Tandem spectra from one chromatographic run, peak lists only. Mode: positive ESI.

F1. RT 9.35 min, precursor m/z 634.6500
* 78.078|5
* 81.070|4
* 86.097|52
* 89.059|4
* 125.000|25
* 184.073|100
* 346.097|4
* 404.914|4
* 419.264|4
* 443.991|4
* 576.111|4

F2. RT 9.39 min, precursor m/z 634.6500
* 84.101|6
* 86.097|33
* 125.000|34
* 184.073|100
* 185.077|6
* 547.442|6

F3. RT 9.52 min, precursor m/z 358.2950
* 70.027|6
* 71.887|6
* 86.097|9
* 184.074|47
* 235.031|7
* 265.272|7
* 342.195|100
* 343.203|21

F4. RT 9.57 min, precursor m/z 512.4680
* 89.060|100
* 133.086|52
* 184.073|53
* 218.199|44
* 411.449|53

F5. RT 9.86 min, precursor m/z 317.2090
* 57.921|94
* 95.086|84
* 191.125|100

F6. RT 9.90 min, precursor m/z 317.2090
* 61.059|55
* 85.076|100
* 95.061|45
* 97.076|46
* 109.076|53
* 110.071|72
* 112.087|62
* 113.059|54
* 122.071|53

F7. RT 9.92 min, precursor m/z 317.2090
* 63.038|93
* 82.928|89
* 88.874|100
* 162.841|89
* 275.935|99

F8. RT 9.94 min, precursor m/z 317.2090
* 80.948|100

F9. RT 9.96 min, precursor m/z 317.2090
* 80.948|100
* 87.887|37
* 112.087|41
* 130.845|37

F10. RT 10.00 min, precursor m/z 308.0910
* 70.049|100
* 101.060|29
* 102.916|18
* 105.071|22
* 109.101|23
* 166.974|17
* 169.027|15
* 246.044|18

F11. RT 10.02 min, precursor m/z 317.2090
* 80.948|100
* 85.102|50
* 85.875|55
* 110.072|82

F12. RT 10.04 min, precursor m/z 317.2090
* 80.948|100
* 112.128|98
* 123.913|85
* 151.844|81

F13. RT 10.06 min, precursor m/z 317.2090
* 80.948|87
* 83.912|100

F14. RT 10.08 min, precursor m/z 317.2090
* 56.082|41
* 80.948|100
* 146.888|48
* 231.755|49
* 274.826|45

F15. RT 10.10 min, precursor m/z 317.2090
* 68.018|58
* 80.948|100
* 113.061|52
* 158.905|56
* 171.012|51

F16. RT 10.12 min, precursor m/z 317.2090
* 55.055|46
* 61.035|41
* 80.948|100
* 244.124|51
* 255.011|38

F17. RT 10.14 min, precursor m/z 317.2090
* 79.021|31
* 80.949|100
* 116.022|38
* 264.128|33

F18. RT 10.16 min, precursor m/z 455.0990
* 57.071|9
* 84.886|2
* 138.127|2
* 184.133|3
* 187.036|100
* 188.040|48
* 189.042|4
* 228.063|4
* 329.223|2
* 356.030|2
* 436.413|2

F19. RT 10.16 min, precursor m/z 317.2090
* 60.034|61
* 80.949|100
* 141.114|66
* 242.267|60

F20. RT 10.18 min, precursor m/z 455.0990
* 57.071|4
* 71.086|4
* 89.060|3
* 95.086|3
* 133.086|3
* 184.133|4
* 187.036|100
* 188.040|55
* 228.065|3
* 397.926|3
* 398.237|3
* 436.416|6

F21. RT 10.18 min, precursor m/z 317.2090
* 51.978|51
* 80.948|100
* 90.977|50
* 97.881|45
* 103.975|48
* 138.104|57
* 286.917|58

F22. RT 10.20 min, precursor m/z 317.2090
* 80.948|100
* 97.077|28

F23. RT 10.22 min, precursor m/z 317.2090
* 65.920|21
* 75.083|20
* 80.948|100
* 90.976|25
* 94.065|21
* 160.157|21

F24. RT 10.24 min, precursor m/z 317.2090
* 80.948|100
* 214.013|20
* 291.928|23

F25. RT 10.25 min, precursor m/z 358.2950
* 70.066|6
* 169.911|6
* 173.091|6
* 237.139|10
* 342.160|11
* 342.197|100
* 343.204|11

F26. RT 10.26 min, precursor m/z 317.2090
* 80.948|100
* 117.112|74
* 187.034|67

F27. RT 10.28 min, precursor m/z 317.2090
* 50.956|37
* 80.948|100
* 127.931|38

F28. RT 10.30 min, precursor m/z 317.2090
* 80.948|100
* 137.898|50
* 144.013|49
* 166.122|41

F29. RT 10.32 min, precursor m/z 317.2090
* 80.948|100
* 204.133|20
* 283.022|22

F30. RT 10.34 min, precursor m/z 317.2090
* 80.948|100
* 99.008|48
* 109.101|59
* 155.069|50
* 240.166|46

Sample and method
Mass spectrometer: Q Exactive
Sample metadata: method: polar-C18, positive PRM, Q Exactive Plus; run type: blank
Title: Massive UTEP BB Pos PRM 04192019
